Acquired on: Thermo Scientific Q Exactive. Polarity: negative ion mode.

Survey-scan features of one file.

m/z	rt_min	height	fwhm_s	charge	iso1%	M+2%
422.968	17.35	1.1e5	4	-	-	-
594.961	17.36	5.6e5	4	2	56	-
674.947	17.36	5.4e5	3	-	-	-
688.944	17.36	4.8e5	3	-	-	-
512.957	17.36	3.7e5	2	-	-	-
557.952	17.36	3.1e5	2	-	-	-
532.953	17.36	2.3e5	2	-	-	-
369.980	17.36	2.3e5	7	-	-	-
684.951	17.36	2.2e5	3	-	-	-
283.029	17.36	1.7e5	3	-	-	-
682.937	17.36	1.6e5	2	-	-	-
418.974	17.36	7.8e5	4	-	-	-
606.941	17.36	4.3e5	3	-	-	-
213.085	17.36	3.6e5	6	-	-	-
265.075	17.36	3.1e5	2	-	-	-
480.967	17.36	2.5e5	4	-	-	-
483.965	17.36	2.4e5	2	-	-	-
622.916	17.36	2.2e5	2	-	-	-
704.918	17.36	2.1e5	2	-	-	-
94.972	17.36	2.0e5	2	-	-	-
561.947	17.36	2.0e5	2	-	-	-
137.028	17.36	2.0e5	3	-	-	-
336.971	17.37	7.6e5	4	-	-	-
197.048	17.37	6.9e5	3	-	-	-
494.969	17.37	5.0e5	5	-	-	-
524.938	17.37	4.8e5	3	-	-	-
614.929	17.37	4.7e5	4	-	-	-
224.015	17.37	4.5e5	8	-	-	-
561.975	17.37	4.1e5	6	-	-	-
225.994	17.37	4.0e5	5	-	-	-
458.966	17.37	3.9e5	4	-	-	-
444.991	17.37	3.8e5	3	-	-	-
120.017	17.37	3.7e5	2	-	-	-
412.966	17.37	3.6e5	6	-	-	-
756.951	17.37	3.5e5	4	-	-	-
591.969	17.37	3.4e5	5	-	-	-
404.979	17.37	2.8e5	3	-	-	-
544.939	17.37	2.7e5	3	-	-	-
794.966	17.37	2.6e5	4	-	-	-
181.087	17.37	2.5e5	14	-	-	-
